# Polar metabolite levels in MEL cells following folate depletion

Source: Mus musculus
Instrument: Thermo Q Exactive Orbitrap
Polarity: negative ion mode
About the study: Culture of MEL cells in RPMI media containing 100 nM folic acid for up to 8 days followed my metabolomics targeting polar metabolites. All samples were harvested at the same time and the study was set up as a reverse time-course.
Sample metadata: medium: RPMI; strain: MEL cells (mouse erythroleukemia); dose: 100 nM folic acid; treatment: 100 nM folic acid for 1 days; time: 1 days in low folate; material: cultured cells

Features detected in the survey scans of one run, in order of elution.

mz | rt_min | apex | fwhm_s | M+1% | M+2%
168.082 | 3.43 | 5.7e4 | 245 | - | -
162.013 | 3.43 | 3.5e4 | 31 | - | -
673.487 | 3.43 | 3.0e4 | 23 | - | -
152.987 | 3.43 | 2.8e4 | 7 | - | -
187.025 | 3.43 | 2.6e4 | 16 | - | -
169.124 | 3.43 | 2.5e4 | 26 | - | -
299.150 | 3.43 | 2.4e4 | 23 | - | -
323.170 | 3.43 | 2.4e4 | 18 | - | -
336.871 | 3.43 | 2.3e4 | 23 | - | -
114.937 | 3.45 | 1.6e5 | 143 | - | -
130.932 | 3.45 | 1.4e5 | 115 | - | -
220.888 | 3.45 | 3.7e4 | 186 | - | -
166.015 | 3.45 | 2.5e4 | 31 | - | -
251.130 | 3.45 | 2.4e4 | 9 | - | -
830.597 | 3.45 | 2.3e4 | 19 | - | -
116.935 | 3.48 | 9.5e4 | 32 | - | -
132.930 | 3.48 | 6.2e4 | 95 | - | -
85.005 | 3.48 | 5.3e4 | 146 | - | -
118.023 | 3.48 | 3.5e4 | 26 | - | -
141.056 | 3.48 | 3.0e4 | 25 | - | -
220.147 | 3.48 | 3.0e4 | 67 | - | -
82.030 | 3.48 | 2.8e4 | 88 | - | -
239.093 | 3.48 | 2.7e4 | 19 | - | -
184.062 | 3.48 | 2.5e4 | 21 | - | -
281.177 | 3.48 | 2.4e4 | 29 | - | -
260.130 | 3.48 | 2.3e4 | 9 | - | -
220.029 | 3.50 | 5.8e4 | 19 | - | -
183.067 | 3.50 | 5.0e4 | 22 | - | -
169.000 | 3.50 | 4.0e4 | 15 | - | -
95.006 | 3.50 | 3.3e4 | 119 | - | -
177.093 | 3.50 | 3.1e4 | 26 | - | -
276.019 | 3.50 | 2.6e4 | 12 | - | -
270.216 | 3.50 | 2.5e4 | 15 | - | -
395.391 | 3.50 | 2.5e4 | 29 | - | -
313.239 | 3.50 | 2.2e4 | 12 | - | -
370.870 | 3.53 | 9.8e4 | 32 | - | -
220.937 | 3.53 | 7.4e4 | 191 | - | -
392.121 | 3.53 | 6.1e4 | 40 | - | -
233.925 | 3.53 | 6.0e4 | 28 | - | -
138.988 | 3.53 | 4.2e4 | 123 | - | -
194.083 | 3.53 | 3.0e4 | 10 | - | -
342.168 | 3.53 | 2.7e4 | 35 | - | -
765.527 | 3.53 | 2.6e4 | 12 | - | -
208.066 | 3.53 | 2.5e4 | 16 | - | -
235.135 | 3.53 | 2.4e4 | 26 | - | -
255.089 | 3.55 | 1.9e5 | 25 | - | -
212.021 | 3.55 | 3.2e4 | 47 | - | -
193.087 | 3.55 | 2.8e4 | 29 | - | -
213.114 | 3.55 | 2.2e4 | 32 | - | -
281.090 | 3.58 | 1.0e5 | 18 | - | -
167.058 | 3.58 | 8.1e4 | 226 | - | -
167.047 | 3.58 | 2.5e4 | 7 | - | -
100.012 | 3.58 | 2.5e4 | 50 | - | -
290.064 | 3.60 | 1.7e5 | 15 | - | -
227.068 | 3.60 | 1.4e5 | 16 | - | -
231.135 | 3.60 | 4.8e4 | 43 | - | -
82.041 | 3.60 | 2.4e4 | 18 | - | -
263.045 | 3.63 | 6.6e4 | 13 | - | -
249.050 | 3.63 | 5.6e4 | 15 | - | -
144.067 | 3.63 | 4.3e4 | 108 | - | -
256.093 | 3.63 | 3.5e4 | 19 | - | -
132.057 | 3.65 | 5.1e5 | 7 | - | -
107.037 | 3.65 | 4.2e5 | 7 | - | -
106.041 | 3.65 | 4.0e5 | 7 | - | -
145.051 | 3.65 | 2.7e5 | 21 | - | -
109.041 | 3.65 | 2.5e5 | 9 | - | -
163.063 | 3.65 | 2.5e5 | 7 | - | -
148.052 | 3.65 | 2.2e5 | 9 | - | -
157.052 | 3.65 | 1.6e5 | 7 | - | -
175.063 | 3.65 | 1.2e5 | 9 | - | -
189.078 | 3.65 | 1.1e5 | 10 | - | -
134.036 | 3.65 | 1.1e5 | 10 | - | -
268.047 | 3.65 | 1.0e5 | 19 | - | -
136.052 | 3.65 | 9.7e4 | 10 | - | -
120.057 | 3.65 | 9.4e4 | 16 | - | -
187.062 | 3.65 | 8.8e4 | 12 | - | -
150.068 | 3.65 | 8.0e4 | 15 | - | -
122.036 | 3.65 | 8.0e4 | 10 | - | -
135.057 | 3.65 | 7.0e4 | 10 | - | -
173.046 | 3.65 | 5.0e4 | 66 | - | -
184.063 | 3.65 | 4.7e4 | 15 | - | -
204.089 | 3.65 | 4.4e4 | 28 | - | -
179.057 | 3.65 | 4.2e4 | 32 | - | -
105.046 | 3.65 | 4.0e4 | 13 | - | -
174.078 | 3.65 | 3.8e4 | 32 | - | -
95.012 | 3.65 | 3.7e4 | 99 | - | -
277.120 | 3.65 | 2.8e4 | 10 | - | -
87.020 | 3.65 | 2.7e4 | 13 | - | -
220.084 | 3.65 | 2.4e4 | 37 | - | -
188.940 | 3.67 | 2.6e5 | 210 | - | -
150.056 | 3.67 | 9.8e4 | 15 | - | -
147.067 | 3.67 | 9.5e4 | 50 | - | -
204.034 | 3.67 | 3.8e4 | 34 | - | -
190.049 | 3.67 | 3.3e4 | 10 | - | -
353.344 | 3.67 | 2.5e4 | 51 | - | -
123.057 | 3.70 | 7.3e4 | 113 | - | -
138.056 | 3.70 | 4.9e4 | 32 | - | -
143.035 | 3.70 | 4.7e4 | 107 | - | -
152.047 | 3.70 | 3.7e4 | 23 | - | -
111.057 | 3.70 | 3.5e4 | 57 | - | -
139.052 | 3.70 | 3.4e4 | 25 | - | -
223.135 | 3.70 | 3.1e4 | 187 | - | -
311.051 | 3.70 | 2.9e4 | 12 | - | -
145.087 | 3.70 | 2.9e4 | 67 | - | -
160.026 | 3.70 | 2.7e4 | 21 | - | -
165.067 | 3.70 | 2.5e4 | 15 | - | -
153.092 | 3.70 | 2.3e4 | 28 | - | -
132.049 | 3.72 | 3.0e4 | 44 | - | -
232.925 | 3.75 | 4.5e5 | 10 | - | -
194.940 | 3.75 | 1.7e5 | 9 | - | -
159.067 | 3.75 | 1.6e5 | 16 | - | -
310.903 | 3.75 | 1.6e5 | 23 | - | -
292.892 | 3.75 | 6.8e4 | 35 | - | -
254.907 | 3.75 | 5.3e4 | 23 | - | -
248.081 | 3.75 | 5.1e4 | 89 | - | -
127.040 | 3.75 | 4.3e4 | 135 | - | -
234.922 | 3.75 | 4.0e4 | 28 | - | -
430.837 | 3.75 | 3.7e4 | 21 | - | -
213.514 | 3.75 | 2.5e4 | 26 | - | -
125.036 | 3.77 | 8.6e4 | 21 | - | -
248.974 | 3.77 | 7.2e4 | 243 | - | -
206.950 | 3.77 | 4.5e4 | 151 | - | -
213.012 | 3.77 | 4.4e4 | 26 | - | -
289.094 | 3.77 | 4.1e4 | 37 | - | -
177.023 | 3.77 | 3.4e4 | 22 | - | -
172.098 | 3.77 | 3.3e4 | 28 | - | -
281.177 | 3.77 | 2.6e4 | 28 | - | -
280.237 | 3.77 | 2.5e4 | 29 | - | -
842.562 | 3.77 | 2.3e4 | 16 | - | -
146.966 | 3.80 | 7.8e4 | 113 | - | -
191.083 | 3.80 | 6.6e4 | 21 | - | -
134.974 | 3.80 | 5.6e4 | 94 | - | -
225.150 | 3.80 | 2.8e4 | 31 | - | -
128.045 | 3.80 | 2.4e4 | 15 | - | -
194.083 | 3.80 | 2.3e4 | 12 | - | -
96.978 | 3.82 | 4.8e5 | 26 | - | -
192.034 | 3.82 | 4.0e5 | 35 | - | -
122.025 | 3.82 | 6.6e4 | 105 | - | -
129.025 | 3.82 | 3.3e4 | 29 | - | -
311.224 | 3.82 | 2.4e4 | 13 | - | -
310.879 | 3.82 | 2.3e4 | 41 | - | -
228.932 | 3.84 | 8.8e4 | 130 | - | -
133.992 | 3.84 | 6.8e4 | 18 | - | -
125.900 | 3.84 | 5.3e4 | 62 | - | -
162.078 | 3.84 | 2.7e4 | 10 | - | -
279.125 | 3.84 | 2.6e4 | 12 | - | -
275.166 | 3.87 | 3.0e4 | 29 | - | -
156.953 | 3.87 | 2.9e4 | 73 | - | -
187.134 | 3.87 | 2.7e4 | 10 | - | -
154.051 | 3.87 | 2.6e4 | 28 | - | -
460.332 | 3.89 | 3.3e4 | 86 | - | -
145.984 | 3.89 | 3.3e4 | 75 | - | -
200.942 | 3.89 | 3.2e4 | 81 | - | -
197.083 | 3.89 | 3.2e4 | 105 | - | -
193.037 | 3.89 | 2.9e4 | 34 | - | -
323.151 | 3.89 | 2.7e4 | 43 | - | -
244.986 | 3.89 | 2.7e4 | 13 | - | -
336.870 | 3.89 | 2.7e4 | 34 | - | -
141.067 | 3.89 | 2.4e4 | 12 | - | -
82.041 | 3.89 | 2.3e4 | 12 | - | -
96.978 | 3.92 | 4.6e5 | 29 | - | -
85.030 | 3.92 | 4.6e5 | 60 | - | -
237.150 | 3.92 | 3.3e4 | 59 | - | -
158.046 | 3.92 | 3.1e4 | 32 | - | -
215.013 | 3.92 | 2.9e4 | 21 | - | -
297.172 | 3.92 | 2.4e4 | 28 | - | -
198.955 | 3.94 | 1.4e5 | 223 | - | -
185.010 | 3.94 | 9.3e4 | 22 | - | -
129.039 | 3.94 | 3.0e4 | 54 | - | -
280.904 | 3.94 | 2.7e4 | 35 | - | -
141.056 | 3.94 | 2.7e4 | 22 | - | -
252.088 | 3.97 | 1.2e5 | 29 | - | -
321.212 | 3.97 | 5.0e4 | 168 | - | -
316.027 | 3.97 | 4.3e4 | 149 | - | -
339.328 | 3.97 | 3.2e4 | 138 | - | -
170.102 | 3.97 | 2.9e4 | 67 | - | -
297.281 | 3.97 | 2.3e4 | 15 | - | -
270.216 | 3.99 | 2.5e4 | 37 | - | -
738.512 | 3.99 | 2.4e4 | 18 | - | -
298.914 | 4.02 | 9.6e4 | 89 | - | -
170.997 | 4.02 | 8.2e4 | 223 | - | -
272.126 | 4.02 | 5.4e4 | 45 | - | -
212.166 | 4.02 | 3.2e4 | 48 | - | -
185.112 | 4.02 | 2.7e4 | 86 | - | -
267.146 | 4.02 | 2.3e4 | 26 | - | -
115.040 | 4.04 | 4.5e5 | 16 | 6 | -
204.067 | 4.04 | 1.4e5 | 23 | - | -
245.031 | 4.04 | 7.5e4 | 19 | - | -
304.106 | 4.04 | 4.1e4 | 23 | - | -
239.093 | 4.04 | 3.1e4 | 50 | - | -
148.953 | 4.04 | 2.9e4 | 34 | - | -
353.344 | 4.04 | 2.7e4 | 21 | - | -
102.990 | 4.04 | 2.4e4 | 15 | - | -
257.925 | 4.09 | 3.6e4 | 75 | - | -
115.052 | 4.09 | 2.6e4 | 10 | - | -
234.151 | 4.09 | 2.6e4 | 16 | - | -
311.224 | 4.09 | 2.4e4 | 10 | - | -
217.120 | 4.11 | 6.6e4 | 38 | - | -
249.064 | 4.11 | 5.5e4 | 15 | - | -
276.932 | 4.11 | 5.3e4 | 146 | - | -
